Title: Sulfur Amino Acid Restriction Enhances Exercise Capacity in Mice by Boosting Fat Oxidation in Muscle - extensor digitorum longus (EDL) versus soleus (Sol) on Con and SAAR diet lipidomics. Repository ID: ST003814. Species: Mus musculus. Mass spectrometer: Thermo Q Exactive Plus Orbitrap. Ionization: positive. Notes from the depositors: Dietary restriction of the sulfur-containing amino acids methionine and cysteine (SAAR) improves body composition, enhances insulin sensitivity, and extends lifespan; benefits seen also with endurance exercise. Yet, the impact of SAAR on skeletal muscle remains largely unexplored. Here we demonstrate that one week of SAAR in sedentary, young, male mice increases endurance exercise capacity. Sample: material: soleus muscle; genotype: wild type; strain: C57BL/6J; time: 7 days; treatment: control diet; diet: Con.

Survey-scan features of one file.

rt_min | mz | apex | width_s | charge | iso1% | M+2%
5.93 | 537.879 | 2.9e6 | 6 | - | - | -
5.95 | 510.291 | 8.2e6 | 37 | 1 | 26 | 4
6.00 | 492.316 | 3.0e6 | 41 | 1 | 25 | -
6.26 | 436.253 | 1.3e7 | 39 | 1 | 22 | 3
6.26 | 822.432 | 5.7e6 | 10 | 1 | 35 | 8
6.26 | 315.158 | 4.8e6 | 15 | 1 | 20 | -
6.28 | 674.358 | 2.9e7 | 11 | 1 | 32 | 8
6.28 | 748.395 | 1.3e7 | 11 | 1 | 38 | 8
6.28 | 679.313 | 5.3e6 | 11 | 1 | 30 | -
6.30 | 313.179 | 6.9e6 | 13 | 1 | 23 | -
6.30 | 682.399 | 5.2e6 | 13 | 1 | 35 | -
6.30 | 331.190 | 3.3e6 | 13 | 1 | 21 | -
6.33 | 600.322 | 6.5e7 | 11 | 1 | 30 | 7
6.33 | 605.277 | 9.9e6 | 11 | 1 | 30 | 6
6.33 | 628.353 | 6.2e6 | 10 | 1 | 31 | -
6.33 | 568.332 | 3.6e6 | 21 | 1 | 28 | -
6.33 | 482.259 | 3.4e6 | 24 | 1 | 24 | -
6.33 | 656.384 | 3.1e6 | 13 | 1 | 35 | -
6.33 | 522.291 | 2.8e6 | 52 | 1 | 26 | -
6.33 | 654.369 | 2.8e6 | 18 | 1 | 30 | -
6.35 | 608.363 | 9.2e6 | 13 | 1 | 30 | -
6.35 | 582.348 | 7.0e6 | 13 | 1 | 28 | -
6.35 | 732.400 | 4.3e6 | 14 | 1 | 37 | -
6.35 | 596.364 | 2.9e6 | 15 | 1 | 30 | -
6.35 | 448.254 | 2.6e6 | 59 | 1 | 22 | -
6.35 | 663.319 | 2.6e6 | 15 | 1 | 30 | -
6.35 | 598.343 | 2.6e6 | 34 | 1 | 30 | -
6.37 | 526.285 | 1.1e8 | 11 | 1 | 26 | 5
6.37 | 531.240 | 1.2e7 | 11 | 1 | 24 | 4
6.37 | 554.316 | 1.2e7 | 13 | 1 | 28 | 5
6.37 | 658.364 | 5.9e6 | 15 | 1 | 31 | -
6.40 | 584.327 | 5.7e6 | 15 | 1 | 27 | -
6.40 | 408.222 | 4.6e6 | 13 | 1 | 14 | -
6.40 | 524.306 | 3.1e6 | 24 | 1 | 24 | -
6.40 | 580.332 | 3.0e6 | 26 | 1 | 28 | -
6.42 | 589.282 | 3.0e6 | 18 | 1 | 31 | -
6.44 | 480.280 | 1.7e7 | 14 | 1 | 24 | 4
6.44 | 508.311 | 1.3e7 | 13 | 1 | 25 | 4
6.44 | 534.326 | 1.2e7 | 14 | 1 | 29 | 4
6.44 | 347.184 | 7.0e6 | 11 | 1 | 20 | -
6.44 | 522.327 | 5.2e6 | 17 | 1 | 27 | -
6.44 | 418.243 | 4.2e6 | 25 | 1 | 17 | -
6.44 | 538.321 | 3.6e6 | 18 | 1 | 30 | -
6.44 | 656.348 | 3.5e6 | 28 | 1 | 32 | -
6.44 | 506.295 | 3.0e6 | 26 | 1 | 25 | -
6.44 | 512.306 | 2.8e6 | 15 | 1 | 24 | 16
6.44 | 566.353 | 2.7e6 | 18 | 1 | 28 | -
6.47 | 452.248 | 1.4e8 | 13 | 1 | 23 | 4
6.47 | 457.203 | 7.7e6 | 14 | 1 | 22 | -
6.47 | 592.368 | 3.1e6 | 21 | 1 | 27 | -
6.47 | 494.295 | 3.0e6 | 57 | 1 | 24 | -
6.47 | 450.269 | 2.9e6 | 22 | 1 | 19 | -
6.47 | 518.332 | 2.7e6 | 60 | - | - | -
6.49 | 434.274 | 1.3e7 | 10 | 1 | 24 | -
6.49 | 392.227 | 2.9e6 | 17 | - | - | -
6.49 | 738.353 | 2.7e6 | 17 | 1 | 35 | -
6.51 | 362.216 | 2.8e7 | 17 | 1 | 18 | -
6.51 | 448.290 | 4.7e6 | 13 | 1 | 24 | -
6.51 | 515.246 | 2.9e6 | 14 | 1 | 29 | -
6.54 | 418.279 | 6.3e6 | 13 | 1 | 19 | -
6.54 | 390.248 | 5.3e6 | 24 | 1 | 19 | -
6.54 | 444.295 | 3.9e6 | 22 | 1 | 22 | -
6.54 | 464.285 | 3.4e6 | 56 | 1 | 22 | -
6.54 | 368.242 | 3.2e6 | 11 | 1 | 22 | -
6.54 | 438.269 | 2.6e6 | 19 | 1 | 20 | -
6.56 | 508.275 | 5.4e6 | 26 | 1 | 23 | -
6.61 | 788.426 | 4.3e6 | 18 | 1 | 38 | -
6.65 | 432.259 | 3.6e6 | 17 | 1 | 24 | -
6.68 | 714.390 | 6.9e6 | 18 | 1 | 37 | -
6.68 | 386.253 | 3.6e6 | 18 | 1 | 17 | -
6.70 | 288.289 | 1.2e7 | 27 | 1 | 18 | -
6.70 | 582.312 | 4.8e6 | 33 | 1 | 27 | -
6.70 | 550.322 | 4.0e6 | 49 | 1 | 25 | -
6.70 | 706.327 | 3.9e6 | 13 | 1 | 36 | -
6.70 | 624.358 | 3.7e6 | 42 | 1 | 28 | -
6.70 | 698.395 | 3.0e6 | 38 | 1 | 36 | -
6.72 | 378.212 | 9.4e7 | 15 | 1 | 19 | 2
6.72 | 383.167 | 4.5e6 | 14 | 1 | 16 | -
6.72 | 434.238 | 4.1e6 | 20 | 1 | 21 | -
6.77 | 640.353 | 8.8e6 | 20 | 1 | 31 | 5
6.82 | 406.243 | 1.2e7 | 15 | 1 | 20 | -
6.82 | 460.290 | 8.2e6 | 29 | - | - | -
6.84 | 434.274 | 1.1e7 | 11 | 1 | 22 | 24
6.84 | 311.185 | 6.7e6 | 10 | 1 | 16 | -
6.86 | 402.248 | 4.0e6 | 21 | 1 | 18 | -
6.89 | 273.148 | 3.6e6 | 8 | 1 | 19 | -
6.91 | 344.279 | 9.0e6 | 10 | 1 | 20 | -
6.91 | 368.279 | 5.0e6 | 11 | 1 | 21 | -
6.91 | 476.285 | 4.6e6 | 25 | 1 | 24 | -
6.93 | 304.300 | 6.3e6 | 11 | 1 | 23 | -
6.96 | 566.317 | 8.6e6 | 21 | 1 | 30 | 4
7.00 | 484.269 | 2.7e6 | 17 | 1 | 34 | -
7.03 | 337.104 | 2.9e6 | 8 | 1 | 19 | -
7.05 | 295.226 | 4.3e6 | 15 | 1 | 21 | -
7.10 | 358.201 | 5.3e6 | 22 | 1 | 23 | -
7.14 | 370.294 | 2.8e7 | 10 | 1 | 24 | 2
7.14 | 322.237 | 5.6e6 | 11 | 1 | 20 | -
7.14 | 376.284 | 3.4e6 | 11 | 1 | 23 | -
7.14 | 343.295 | 3.3e6 | 11 | 1 | 19 | -
7.17 | 277.179 | 3.6e8 | 10 | 1 | 19 | 1
7.17 | 299.161 | 2.3e7 | 10 | 1 | 17 | -
7.17 | 295.190 | 7.4e6 | 10 | 1 | 20 | -
7.17 | 337.236 | 6.1e6 | 10 | 1 | 20 | -
7.17 | 297.242 | 6.0e6 | 10 | 1 | 20 | -
7.17 | 294.206 | 3.7e6 | 8 | 1 | 23 | -
7.19 | 279.230 | 7.5e6 | 11 | 1 | 17 | -
7.19 | 298.346 | 4.9e6 | 8 | 1 | 20 | -
7.23 | 316.320 | 1.4e7 | 17 | 1 | 20 | -
7.26 | 311.164 | 8.8e6 | 10 | 1 | 22 | -
7.26 | 492.280 | 6.4e6 | 21 | 1 | 28 | -
7.33 | 396.310 | 1.8e7 | 8 | 1 | 24 | 3
7.33 | 418.258 | 5.3e6 | 14 | 1 | 26 | -
7.35 | 265.179 | 4.8e6 | 14 | 1 | 16 | -
7.37 | 319.226 | 2.4e7 | 14 | 1 | 22 | 2
7.37 | 332.331 | 7.8e6 | 10 | 1 | 25 | -
7.37 | 382.294 | 6.3e6 | 13 | 1 | 23 | -
7.37 | 261.184 | 6.2e6 | 14 | 1 | 16 | -
7.37 | 321.242 | 5.7e6 | 14 | 1 | 21 | -
7.37 | 359.219 | 4.9e6 | 11 | 1 | 18 | -
7.40 | 436.342 | 4.5e6 | 11 | 1 | 26 | -
7.42 | 372.310 | 4.4e7 | 10 | 1 | 24 | 2
7.42 | 355.284 | 3.7e6 | 10 | 1 | 18 | -
7.49 | 258.279 | 5.7e6 | 11 | 1 | 16 | -
7.49 | 294.206 | 3.7e6 | 8 | 1 | 19 | -
7.54 | 293.174 | 5.2e7 | 10 | 1 | 19 | 1
7.54 | 478.316 | 5.9e6 | 13 | 1 | 30 | -
7.54 | 338.232 | 3.2e6 | 10 | 1 | 23 | -
7.56 | 422.326 | 9.7e6 | 11 | 1 | 27 | 3
7.56 | 392.279 | 3.0e6 | 10 | 1 | 24 | -
7.58 | 446.326 | 7.2e6 | 8 | 1 | 28 | 4
7.58 | 326.377 | 5.9e6 | 8 | 1 | 23 | -
7.58 | 416.336 | 3.0e6 | 10 | 1 | 26 | -
7.61 | 398.326 | 7.9e7 | 10 | 1 | 25 | 3
7.61 | 277.179 | 2.7e7 | 10 | 1 | 20 | 1
7.61 | 299.161 | 6.3e6 | 11 | 1 | 15 | -
7.61 | 466.258 | 3.2e6 | 13 | 1 | 32 | -
7.65 | 269.247 | 9.1e6 | 10 | 1 | 17 | -
7.65 | 284.331 | 4.2e6 | 11 | 1 | 21 | -
7.68 | 365.135 | 7.2e6 | 8 | 1 | 20 | -
7.68 | 337.273 | 3.7e6 | 14 | 1 | 22 | -
7.70 | 317.210 | 6.2e6 | 18 | 1 | 23 | -
7.70 | 388.211 | 4.1e6 | 8 | 1 | 19 | -
7.70 | 442.258 | 2.8e6 | 8 | 1 | 30 | -
7.72 | 532.384 | 2.6e6 | 10 | 1 | 28 | -
7.75 | 291.231 | 3.3e6 | 15 | 1 | 19 | -
7.79 | 303.231 | 7.2e6 | 15 | 1 | 21 | -
7.79 | 337.177 | 6.3e6 | 8 | 1 | 22 | -
7.79 | 442.352 | 5.0e6 | 10 | 1 | 28 | -
7.82 | 315.195 | 9.8e7 | 8 | 1 | 22 | 2
7.82 | 339.289 | 9.8e6 | 10 | 1 | 23 | -
7.84 | 424.341 | 1.3e8 | 10 | 1 | 28 | 4
7.84 | 321.278 | 3.2e6 | 11 | 1 | 22 | -
7.86 | 472.341 | 1.7e7 | 8 | 1 | 31 | 4
7.86 | 448.341 | 1.5e7 | 10 | 1 | 28 | 4
7.86 | 329.210 | 5.7e6 | 10 | 1 | 21 | -
7.86 | 556.441 | 5.0e6 | 11 | 1 | 31 | 5
7.89 | 399.250 | 1.4e7 | 10 | 1 | 19 | 1
7.93 | 361.221 | 6.6e6 | 8 | 1 | 18 | -
7.93 | 358.200 | 4.7e6 | 10 | 1 | 20 | -
7.93 | 412.247 | 4.2e6 | 8 | 1 | 25 | -
7.93 | 383.203 | 3.9e6 | 8 | 1 | 21 | -
7.96 | 335.125 | 1.0e7 | 8 | 1 | 22 | -
7.96 | 313.143 | 4.3e6 | 8 | 1 | 21 | -
8.00 | 305.247 | 1.0e8 | 11 | 1 | 23 | 2
8.00 | 287.236 | 5.5e7 | 10 | 1 | 21 | 2
8.00 | 327.229 | 1.1e7 | 10 | 1 | 20 | -
8.00 | 520.339 | 1.1e7 | 17 | 1 | 28 | 4
8.00 | 614.483 | 1.1e7 | 11 | 1 | 33 | 6
8.00 | 269.226 | 6.8e6 | 10 | 1 | 22 | 6
8.00 | 350.305 | 5.3e6 | 10 | - | - | -
8.00 | 631.469 | 2.6e6 | 7 | 1 | 49 | -
8.03 | 400.341 | 1.9e8 | 10 | 1 | 25 | 3
8.03 | 568.339 | 1.4e7 | 10 | 1 | 32 | 6
8.03 | 544.339 | 3.0e6 | 15 | 1 | 33 | -
8.05 | 474.357 | 6.4e6 | 11 | 1 | 33 | 4
8.05 | 397.331 | 2.8e6 | 10 | 1 | 22 | -
8.12 | 450.357 | 7.1e6 | 10 | 1 | 30 | 4
8.14 | 463.355 | 3.2e7 | 10 | 1 | 27 | 4
8.14 | 485.338 | 2.6e6 | 10 | 1 | 37 | -
8.17 | 526.292 | 5.1e6 | 10 | 1 | 28 | 5
8.17 | 672.525 | 3.6e6 | 10 | 1 | 35 | -
8.21 | 287.236 | 6.5e7 | 13 | 1 | 22 | 2
8.21 | 269.226 | 7.3e6 | 14 | 1 | 19 | -
8.21 | 299.200 | 3.6e6 | 20 | 1 | 22 | -
8.21 | 392.351 | 3.4e6 | 25 | 1 | 27 | -
8.21 | 378.336 | 3.1e6 | 17 | 1 | 25 | -
8.21 | 556.441 | 2.9e6 | 11 | 1 | 33 | -
8.24 | 426.357 | 2.2e8 | 11 | 1 | 28 | 4
8.24 | 510.274 | 8.7e6 | 10 | 1 | 33 | 5
8.24 | 404.351 | 5.5e6 | 18 | - | - | -
8.24 | 448.339 | 2.9e6 | 10 | 1 | 24 | -
8.28 | 512.415 | 3.7e6 | 11 | 1 | 27 | -
8.28 | 580.360 | 2.7e6 | 13 | 1 | 31 | -
8.31 | 329.210 | 3.4e6 | 15 | 1 | 24 | -
8.33 | 403.232 | 5.0e7 | 8 | 1 | 22 | 3
8.33 | 329.159 | 1.4e7 | 8 | 1 | 19 | -
8.33 | 425.214 | 1.1e7 | 8 | 1 | 18 | 3
8.33 | 361.221 | 7.9e6 | 8 | 1 | 20 | -
8.33 | 502.336 | 7.6e6 | 8 | 1 | 29 | 4
8.33 | 448.289 | 7.4e6 | 8 | 1 | 25 | 3
